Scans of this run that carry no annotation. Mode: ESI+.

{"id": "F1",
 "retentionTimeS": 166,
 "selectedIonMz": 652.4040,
 "mzs": [244.1073, 310.1969, 213.1329, 440.2440, 245.1098, 337.0904, 169.1016, 147.0413, 197.1003, 409.2712, 185.1370, 441.2472, 227.0779, 338.0954, 311.1995, 381.2767, 214.1369, 70.0131, 652.4001, 410.2735, 296.1768],
 "intensities": [100, 19, 15, 15, 13, 13, 12, 12, 10, 7, 5, 5, 5, 4, 4, 3, 3, 3, 2, 2, 2]}

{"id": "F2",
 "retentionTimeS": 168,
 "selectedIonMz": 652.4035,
 "mzs": [244.1074, 310.1956, 337.0890, 440.2421, 169.1020, 213.1339, 245.1110, 197.0999, 147.0397, 338.0960, 185.1372, 227.0799, 381.2737, 214.1363, 652.3992, 70.0140, 441.2497, 409.2662, 198.1047, 130.0140, 410.2746, 343.1824, 311.2025],
 "intensities": [100, 21, 20, 16, 15, 14, 11, 10, 9, 8, 6, 5, 5, 4, 4, 3, 3, 3, 2, 2, 2, 2, 2]}

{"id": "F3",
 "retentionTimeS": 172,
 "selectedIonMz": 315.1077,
 "mzs": [149.0248, 104.9899, 98.9302, 292.9672, 116.9464, 274.9580, 134.9613, 110.0291, 86.0481, 156.0416, 83.9948, 126.0172, 150.0283, 157.0429, 151.0184, 176.9592],
 "intensities": [100, 43, 10, 10, 9, 7, 5, 4, 3, 3, 3, 3, 3, 3, 3, 3]}

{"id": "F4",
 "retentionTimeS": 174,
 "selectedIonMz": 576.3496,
 "mzs": [223.1302, 251.1296, 211.1177, 183.1197, 326.1937, 110.0296, 178.1030, 576.3491, 461.2811, 229.1310, 116.0290, 224.1321, 327.1948, 212.1211, 252.1318, 324.2148, 138.0297, 266.1103, 70.0141, 462.2797, 439.2885, 184.1196, 433.2831, 86.0485, 129.0631, 217.0939, 201.0995, 206.1024],
 "intensities": [100, 71, 64, 54, 37, 31, 17, 13, 11, 10, 10, 9, 9, 8, 7, 7, 6, 6, 6, 6, 5, 5, 4, 4, 4, 4, 3, 3]}

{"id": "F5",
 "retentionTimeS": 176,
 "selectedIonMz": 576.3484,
 "mzs": [251.1280, 223.1312, 211.1183, 183.1193, 326.1945, 110.0285, 116.0287, 178.1036, 212.1223, 224.1320, 252.1323, 576.3499, 461.2802, 229.1309, 138.0290, 184.1201, 235.0975, 439.2835, 314.1638, 433.2806, 70.0131, 462.2838, 337.0922, 206.1024, 259.1219, 266.1031, 267.1042, 155.0612],
 "intensities": [100, 89, 74, 72, 40, 39, 21, 14, 12, 12, 11, 11, 10, 9, 8, 8, 7, 6, 6, 5, 5, 4, 4, 4, 4, 4, 3, 3]}

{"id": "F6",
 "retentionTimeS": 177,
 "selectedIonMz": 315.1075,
 "mzs": [149.0251, 104.9904, 98.9306, 150.0275, 292.9657, 116.9460, 274.9525, 156.0669, 84.0306, 184.0650, 204.0532],
 "intensities": [100, 35, 12, 11, 10, 7, 6, 3, 3, 3, 3]}

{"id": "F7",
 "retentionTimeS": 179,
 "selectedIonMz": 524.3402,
 "mzs": [169.1011, 197.1008, 185.1352, 312.1757, 116.0298, 213.1338, 310.1985, 86.0487, 198.1053, 170.1068, 70.0127, 186.1367, 211.1196, 425.2619, 72.0263, 214.1352, 215.1148, 183.1200, 311.2043, 313.1919, 337.0912, 84.0314, 156.0437, 229.1264, 101.0628],
 "intensities": [100, 67, 26, 22, 20, 17, 15, 13, 8, 8, 7, 5, 5, 4, 4, 4, 4, 4, 3, 3, 3, 2, 2, 2, 2]}

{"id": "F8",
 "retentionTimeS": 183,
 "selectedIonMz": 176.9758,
 "mzs": [130.0268, 98.9311, 116.9435, 103.0086, 134.9585, 131.0312, 150.9342, 152.9733, 91.0060],
 "intensities": [100, 22, 18, 15, 12, 11, 8, 7, 5]}

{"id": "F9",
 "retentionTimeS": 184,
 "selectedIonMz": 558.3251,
 "mzs": [360.1787, 263.1195, 361.1837, 264.1224, 199.1136, 70.0118, 126.0166, 171.1197, 129.0633, 120.0445, 184.0773, 84.0337, 337.0962, 115.0380, 513.1808, 226.0926, 86.0611, 362.1812, 215.0319],
 "intensities": [100, 77, 27, 20, 5, 4, 4, 4, 4, 3, 3, 3, 2, 2, 2, 2, 2, 2, 2]}

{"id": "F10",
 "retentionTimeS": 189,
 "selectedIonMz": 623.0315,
 "mzs": [623.0327, 540.0026, 477.9815, 558.0149, 475.9885, 393.9605, 455.9797, 413.9683, 415.9623, 541.0063, 331.9393, 351.9466, 289.9264, 353.9413, 478.9813],
 "intensities": [100, 89, 34, 32, 21, 18, 16, 12, 12, 10, 9, 7, 6, 5, 4]}

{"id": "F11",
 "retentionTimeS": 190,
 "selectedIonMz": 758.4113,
 "mzs": [344.1669, 588.3000, 227.0785, 217.1080, 345.1728, 245.1060, 199.0792, 589.3050, 758.4211, 268.1465, 229.0929, 326.1590, 247.1083, 218.1161, 491.2489, 542.2567, 492.2518, 228.0826, 387.2321, 246.1114, 337.0865, 471.2108, 171.0826, 200.0769, 375.1696, 659.3373, 416.2222, 415.2179],
 "intensities": [100, 41, 24, 23, 22, 21, 18, 15, 15, 12, 12, 11, 7, 6, 6, 6, 6, 5, 5, 5, 5, 5, 4, 4, 4, 4, 4, 4]}

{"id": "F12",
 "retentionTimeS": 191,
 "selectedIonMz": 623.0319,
 "mzs": [623.0319, 540.0026, 477.9837, 558.0142, 475.9864, 393.9604, 455.9811, 413.9680, 541.0055, 331.9382, 415.9638, 351.9464, 457.9764, 353.9444, 395.9593, 289.9246, 478.9807],
 "intensities": [100, 86, 36, 30, 19, 17, 15, 12, 10, 10, 10, 7, 6, 5, 5, 4, 4]}

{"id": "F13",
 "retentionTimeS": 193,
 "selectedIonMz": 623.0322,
 "mzs": [623.0321, 540.0023, 477.9836, 558.0142, 475.9867, 393.9595, 455.9800, 415.9636, 413.9687, 331.9393, 541.0046, 351.9467, 289.9236, 353.9420, 457.9766, 478.9780, 329.9414],
 "intensities": [100, 86, 40, 33, 21, 19, 17, 14, 11, 10, 9, 6, 6, 5, 5, 4, 4]}

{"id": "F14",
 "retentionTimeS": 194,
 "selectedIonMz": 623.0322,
 "mzs": [623.0330, 540.0021, 477.9832, 558.0146, 475.9875, 393.9602, 455.9803, 415.9643, 541.0066, 413.9677, 331.9409, 351.9468, 289.9254, 478.9856, 287.9303, 353.9402, 457.9765, 269.9172, 395.9563, 291.9193],
 "intensities": [100, 92, 37, 34, 22, 20, 17, 14, 12, 12, 10, 9, 7, 5, 5, 5, 4, 4, 4, 4]}

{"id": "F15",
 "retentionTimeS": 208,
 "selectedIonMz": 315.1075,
 "mzs": [149.0244, 104.9904, 150.0300, 292.9705, 134.9611, 98.9314, 116.9446, 129.0664, 214.9757, 308.9420],
 "intensities": [100, 35, 11, 10, 8, 7, 6, 3, 3, 3]}

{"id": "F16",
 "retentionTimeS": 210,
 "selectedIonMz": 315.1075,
 "mzs": [149.0253, 104.9896, 98.9310, 150.0297, 292.9610, 274.9583, 105.9939, 123.0411, 176.9576, 116.9454, 121.0618, 123.0028, 109.0607, 109.0222],
 "intensities": [100, 54, 11, 10, 6, 5, 5, 5, 4, 4, 4, 3, 3, 3]}

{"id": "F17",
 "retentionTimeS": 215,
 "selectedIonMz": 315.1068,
 "mzs": [144.0293, 149.0245, 158.0479, 104.9895, 116.0290, 204.0606, 145.0321, 270.1866, 150.0309, 140.0347, 98.9302, 292.9694, 134.9591, 86.0099, 205.0682, 126.0163, 274.9553],
 "intensities": [100, 55, 23, 23, 20, 20, 9, 6, 5, 4, 3, 3, 2, 2, 2, 2, 2]}

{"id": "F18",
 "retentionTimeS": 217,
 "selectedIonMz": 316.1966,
 "mzs": [144.0298, 158.0481, 149.0244, 116.0299, 204.0592, 104.9904, 145.0332, 98.9298, 140.0337, 150.0289, 316.1953, 270.1850],
 "intensities": [100, 22, 17, 16, 15, 8, 5, 3, 2, 2, 2, 2]}

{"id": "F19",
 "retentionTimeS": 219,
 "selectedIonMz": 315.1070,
 "mzs": [144.0298, 149.0243, 104.9902, 158.0471, 145.0329, 204.0596, 116.0292, 273.0845, 150.0290, 98.9316, 270.1820, 140.0343, 292.9693, 291.0924, 110.0268, 105.9945, 134.9580, 243.0702, 217.0501, 274.9575, 194.9742, 86.0153, 70.0127, 175.0031, 152.9682, 231.0711, 155.0740, 229.0546],
 "intensities": [100, 90, 42, 28, 18, 17, 17, 11, 11, 8, 7, 7, 6, 6, 5, 5, 4, 4, 4, 4, 3, 3, 3, 3, 3, 3, 3, 3]}

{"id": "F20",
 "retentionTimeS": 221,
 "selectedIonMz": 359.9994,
 "mzs": [163.0426, 104.9906, 292.9680, 274.9580, 164.0483, 256.9404, 123.0421, 176.0382],
 "intensities": [100, 41, 31, 13, 8, 7, 6, 5]}

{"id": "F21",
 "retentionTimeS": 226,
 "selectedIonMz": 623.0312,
 "mzs": [623.0314, 540.0026, 477.9840, 558.0142, 475.9861, 455.9817, 393.9601, 415.9629, 413.9674, 541.0045, 331.9397, 478.9817, 351.9467, 289.9255, 457.9768, 291.9197, 353.9396, 373.9531, 333.9377],
 "intensities": [100, 85, 39, 30, 22, 17, 16, 12, 12, 10, 9, 6, 6, 5, 5, 5, 4, 4, 4]}

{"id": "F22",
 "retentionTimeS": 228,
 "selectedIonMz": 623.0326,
 "mzs": [623.0327, 540.0024, 477.9822, 558.0135, 475.9886, 455.9810, 393.9606, 413.9667, 415.9637, 331.9407, 541.0093, 351.9460, 353.9411, 289.9254, 457.9774, 478.9781],
 "intensities": [100, 91, 32, 32, 20, 16, 16, 12, 11, 10, 9, 7, 6, 5, 5, 5]}

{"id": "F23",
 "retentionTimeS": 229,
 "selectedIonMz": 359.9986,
 "mzs": [163.0433, 292.9688, 104.9898, 153.0574, 274.9533, 105.9935, 110.0279, 274.1362],
 "intensities": [100, 43, 35, 8, 7, 6, 6, 5]}

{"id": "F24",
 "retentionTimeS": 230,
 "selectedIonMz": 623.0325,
 "mzs": [623.0330, 540.0034, 558.0140, 477.9837, 475.9888, 393.9616, 455.9806, 415.9640, 331.9394, 413.9677, 541.0069, 351.9470, 291.9210, 457.9781, 559.0162, 353.9435],
 "intensities": [100, 95, 35, 29, 18, 18, 15, 12, 12, 11, 9, 7, 5, 4, 4, 4]}

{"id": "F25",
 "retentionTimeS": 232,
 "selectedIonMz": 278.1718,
 "mzs": [233.1093, 191.0571, 218.0845, 117.0294, 105.0263, 278.1725, 205.0738, 155.0523, 179.0549, 91.0076, 204.0668, 178.0471, 203.0585, 129.0312, 192.0622, 234.1115, 193.0731, 115.0131, 141.0335, 217.0762, 206.0758, 207.0910, 219.0872, 118.0329, 98.9316, 84.0327, 180.0601, 156.0549],
 "intensities": [100, 99, 61, 51, 50, 48, 47, 39, 39, 34, 26, 25, 24, 22, 22, 15, 13, 11, 10, 10, 9, 8, 7, 6, 6, 5, 5, 5]}

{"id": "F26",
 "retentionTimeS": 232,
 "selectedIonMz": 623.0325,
 "mzs": [623.0314, 540.0031, 477.9845, 558.0142, 475.9892, 393.9601, 455.9803, 415.9645, 541.0050, 331.9395, 413.9667, 351.9478, 457.9767, 289.9254, 353.9417],
 "intensities": [100, 83, 34, 33, 18, 16, 16, 13, 12, 11, 10, 5, 5, 5, 4]}

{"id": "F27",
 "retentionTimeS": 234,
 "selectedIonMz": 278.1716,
 "mzs": [191.0568, 233.1090, 218.0835, 117.0290, 105.0262, 205.0742, 91.0076, 179.0549, 155.0514, 278.1720, 204.0661, 203.0582, 178.0470, 192.0620, 129.0311, 193.0715, 115.0132, 234.1127, 219.0878, 217.0753, 141.0329, 206.0783, 84.0328, 118.0323, 190.0489, 180.0580, 103.0104, 231.0940],
 "intensities": [100, 83, 69, 68, 62, 60, 48, 42, 42, 40, 29, 28, 27, 27, 26, 16, 15, 12, 11, 10, 9, 8, 6, 6, 5, 5, 5, 5]}

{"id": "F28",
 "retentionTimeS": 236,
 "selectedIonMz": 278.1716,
 "mzs": [191.0567, 233.1088, 218.0838, 117.0288, 105.0262, 205.0740, 278.1720, 91.0076, 179.0550, 155.0515, 204.0658, 178.0475, 192.0628, 203.0582, 129.0312, 193.0727, 234.1127, 115.0128, 217.0760, 141.0332, 219.0878, 206.0778, 118.0316, 231.0923, 156.0545, 84.0328, 103.0095, 106.0300],
 "intensities": [100, 81, 77, 64, 55, 54, 45, 44, 42, 40, 36, 30, 28, 27, 25, 17, 14, 14, 11, 11, 10, 8, 7, 7, 7, 6, 6, 6]}

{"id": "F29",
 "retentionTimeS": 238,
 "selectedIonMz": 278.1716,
 "mzs": [191.0571, 233.1089, 117.0287, 105.0267, 218.0835, 205.0745, 278.1727, 155.0513, 91.0076, 204.0657, 179.0550, 203.0587, 192.0634, 129.0314, 178.0472, 234.1123, 219.0875, 193.0721, 217.0764, 115.0124, 206.0777, 141.0338, 231.0941, 118.0324, 156.0537, 190.0494, 103.0102, 84.0331],
 "intensities": [100, 89, 73, 65, 64, 51, 43, 43, 41, 37, 37, 31, 30, 28, 27, 17, 16, 15, 13, 11, 10, 10, 9, 8, 7, 7, 7, 7]}

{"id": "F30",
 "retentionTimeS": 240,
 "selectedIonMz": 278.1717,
 "mzs": [191.0569, 233.1093, 117.0287, 218.0838, 205.0737, 105.0267, 91.0077, 179.0544, 278.1714, 204.0658, 155.0514, 192.0641, 203.0584, 178.0468, 129.0311, 193.0706, 115.0131, 234.1121, 98.9301, 84.0324, 141.0334, 206.0774, 219.0893, 231.0933, 190.0490, 217.0754, 180.0576, 118.0317],
 "intensities": [100, 97, 76, 74, 62, 54, 46, 38, 38, 35, 34, 31, 28, 26, 23, 17, 15, 15, 12, 12, 10, 10, 10, 8, 7, 7, 7, 6]}

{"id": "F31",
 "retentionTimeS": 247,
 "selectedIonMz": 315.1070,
 "mzs": [149.0246, 104.9907, 98.9310, 150.0318, 159.0822, 105.9912, 123.0451, 165.0898, 176.9617, 110.9994, 134.9610],
 "intensities": [100, 39, 14, 13, 6, 6, 5, 5, 5, 5, 5]}

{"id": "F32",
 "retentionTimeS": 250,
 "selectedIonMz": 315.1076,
 "mzs": [149.0249, 104.9917, 98.9301, 110.0288, 134.9582, 292.9673, 107.0433],
 "intensities": [100, 28, 12, 8, 6, 5, 4]}

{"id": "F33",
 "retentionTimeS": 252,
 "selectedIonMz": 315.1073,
 "mzs": [149.0248, 104.9903, 98.9305, 150.0291, 176.9631, 134.9637, 292.9727, 151.0298, 256.9494, 116.9458, 119.0441],
 "intensities": [100, 33, 12, 7, 5, 5, 4, 4, 4, 4, 4]}

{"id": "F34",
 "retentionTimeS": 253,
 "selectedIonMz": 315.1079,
 "mzs": [149.0246, 104.9907, 150.0269, 98.9298, 91.0095, 274.9532, 107.0415, 212.9831, 148.9870],
 "intensities": [100, 47, 13, 13, 7, 6, 5, 5, 5]}

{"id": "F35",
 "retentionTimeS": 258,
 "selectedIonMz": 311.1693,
 "mzs": [209.0910, 153.0206, 237.0898, 191.0790, 111.0016, 210.0955, 125.0208, 149.0254, 181.0916, 108.9875, 139.0372, 98.9310, 104.9896, 135.0068, 181.0199, 163.0822, 116.9446, 192.0815, 219.0751, 163.0029, 182.0965, 135.0795, 309.1156],
 "intensities": [100, 30, 21, 17, 14, 13, 8, 8, 7, 4, 4, 4, 3, 3, 3, 3, 3, 3, 3, 3, 2, 2, 2]}

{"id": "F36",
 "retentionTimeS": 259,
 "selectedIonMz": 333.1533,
 "mzs": [149.0244, 104.9899, 150.0276, 333.1517, 105.9943],
 "intensities": [100, 28, 14, 7, 3]}

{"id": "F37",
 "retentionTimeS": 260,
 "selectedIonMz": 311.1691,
 "mzs": [209.0908, 153.0206, 191.0782, 237.0869, 111.0023, 181.0899, 104.9890, 125.0166, 210.0952, 149.0253, 193.0544, 116.9431, 238.0909, 135.0777, 135.0057, 211.0957, 181.0214, 72.9768, 163.0816, 219.0738],
 "intensities": [100, 18, 14, 11, 10, 6, 5, 4, 4, 4, 4, 4, 4, 3, 3, 3, 3, 3, 3, 3]}

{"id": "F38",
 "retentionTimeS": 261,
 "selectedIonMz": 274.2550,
 "mzs": [274.2554, 256.2439, 88.0294, 98.9311, 106.0434, 102.0474, 230.2233, 116.9477, 123.0401, 212.9931],
 "intensities": [100, 16, 12, 11, 9, 5, 5, 4, 3, 3]}

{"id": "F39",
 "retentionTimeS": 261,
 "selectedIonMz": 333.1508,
 "mzs": [149.0251, 104.9900, 150.0281, 105.9953],
 "intensities": [100, 31, 14, 3]}

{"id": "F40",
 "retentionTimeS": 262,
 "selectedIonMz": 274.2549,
 "mzs": [274.2554, 256.2421, 106.0408, 102.0486, 70.0121, 88.0281, 195.1125, 98.9304, 123.0402, 109.0216, 107.0463],
 "intensities": [100, 17, 8, 7, 5, 4, 4, 4, 3, 3, 3]}

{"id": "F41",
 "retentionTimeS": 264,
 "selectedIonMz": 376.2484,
 "mzs": [376.2481, 292.1845, 302.1696, 209.1024, 293.1704, 275.1562, 218.1043, 303.1711, 358.2382, 208.1182, 210.1040, 125.0310, 294.1715, 191.0870, 219.0907, 274.1698, 126.0155, 276.1594, 220.0886, 304.1775, 164.8909],
 "intensities": [100, 28, 27, 15, 13, 8, 5, 5, 4, 4, 3, 2, 2, 2, 2, 2, 2, 2, 1, 1, 1]}

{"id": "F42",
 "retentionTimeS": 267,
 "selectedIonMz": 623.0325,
 "mzs": [623.0322, 540.0041, 558.0161, 477.9819, 475.9868, 393.9604, 455.9794, 413.9687, 415.9607, 331.9382, 351.9474, 541.0037, 353.9418, 559.0193, 290.9081, 289.9270, 395.9621, 457.9727],
 "intensities": [100, 77, 31, 30, 16, 15, 14, 13, 12, 10, 8, 7, 5, 5, 5, 4, 4, 4]}

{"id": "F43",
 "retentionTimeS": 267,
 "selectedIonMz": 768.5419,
 "mzs": [376.2485, 398.2297, 377.2500, 394.2592, 393.2730, 399.2398, 378.2616, 395.2572],
 "intensities": [100, 45, 30, 16, 7, 6, 6, 3]}

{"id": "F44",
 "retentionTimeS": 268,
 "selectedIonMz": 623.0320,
 "mzs": [623.0311, 540.0023, 477.9840, 558.0125, 475.9863, 393.9601, 413.9662, 415.9620, 455.9789, 351.9466, 331.9386, 541.0068, 289.9260, 329.9442, 291.9187],
 "intensities": [100, 86, 38, 30, 20, 20, 14, 14, 14, 12, 7, 7, 7, 6, 4]}

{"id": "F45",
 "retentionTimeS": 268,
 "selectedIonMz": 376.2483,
 "mzs": [376.2496, 302.1691, 292.1834, 293.1704, 209.1019, 275.1554, 208.1210, 303.1760, 218.1042, 292.9626, 358.2408, 219.0857, 274.9555],
 "intensities": [100, 26, 25, 15, 14, 10, 8, 6, 5, 4, 3, 3, 2]}

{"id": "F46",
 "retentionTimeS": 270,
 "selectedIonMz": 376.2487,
 "mzs": [376.2485, 302.1683, 292.1851, 209.1018, 293.1675, 275.1541, 218.1018, 303.1723, 208.1168, 219.0818, 294.1741, 191.0884, 292.9716, 135.0765, 126.0141, 178.9290, 323.2264, 104.9870],
 "intensities": [100, 34, 25, 19, 14, 11, 10, 9, 7, 5, 4, 4, 3, 3, 3, 3, 2, 2]}

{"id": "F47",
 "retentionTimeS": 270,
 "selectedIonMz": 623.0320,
 "mzs": [623.0312, 540.0029, 558.0163, 477.9836, 475.9887, 455.9798, 415.9631, 393.9597, 413.9672, 541.0055, 351.9479, 331.9399, 457.9730, 289.9262, 353.9424, 411.9715, 391.9666],
 "intensities": [100, 78, 32, 31, 17, 16, 15, 14, 13, 8, 7, 7, 6, 6, 4, 4, 4]}

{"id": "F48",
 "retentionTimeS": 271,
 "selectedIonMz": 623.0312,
 "mzs": [623.0325, 540.0021, 477.9831, 558.0138, 475.9868, 455.9789, 393.9627, 415.9633, 413.9666, 331.9388, 541.0084, 351.9454, 457.9759, 559.0164, 353.9430, 287.9328, 289.9235],
 "intensities": [100, 83, 32, 31, 18, 18, 15, 13, 12, 10, 10, 8, 7, 5, 5, 4, 4]}

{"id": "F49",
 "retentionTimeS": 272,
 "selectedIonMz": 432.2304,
 "mzs": [119.0449, 135.0432, 107.0432, 120.0491, 136.0460, 83.0007, 104.9479, 91.0069, 129.0161, 111.0012, 133.0253, 134.9618, 181.0679, 104.0219, 84.9796, 105.0262, 119.0189, 281.1232],
 "intensities": [100, 81, 21, 16, 10, 7, 7, 7, 6, 6, 6, 3, 3, 3, 3, 3, 3, 3]}

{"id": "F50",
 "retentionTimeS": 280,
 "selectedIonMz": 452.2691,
 "mzs": [311.2437, 312.2430, 280.2450, 219.1835, 281.2484, 97.0557, 121.0605, 237.2003, 154.9782, 151.1095, 449.2775, 313.2586, 69.0164, 198.0227, 110.0305, 176.0348, 450.2537, 403.2679, 107.9241, 155.0562],
 "intensities": [100, 34, 16, 8, 6, 5, 4, 4, 4, 3, 3, 3, 3, 3, 3, 3, 3, 2, 2, 2]}

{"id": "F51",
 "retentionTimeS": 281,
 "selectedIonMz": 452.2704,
 "mzs": [311.2420, 312.2462, 280.2462, 121.0602, 313.2528, 123.9746, 175.0042, 176.0330, 219.1826, 107.0431, 111.0392, 95.0381],
 "intensities": [100, 24, 20, 9, 6, 4, 4, 4, 4, 4, 3, 3]}

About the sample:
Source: Photobacterium galatheae
Mass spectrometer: impact HD
Study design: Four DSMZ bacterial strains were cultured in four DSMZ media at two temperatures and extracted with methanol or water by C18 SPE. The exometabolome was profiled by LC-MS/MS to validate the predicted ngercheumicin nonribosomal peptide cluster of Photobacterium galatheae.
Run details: setting: growth temperature 28 C; extract: water; strain: DSM 100496; medium: DSMZ medium 830
Data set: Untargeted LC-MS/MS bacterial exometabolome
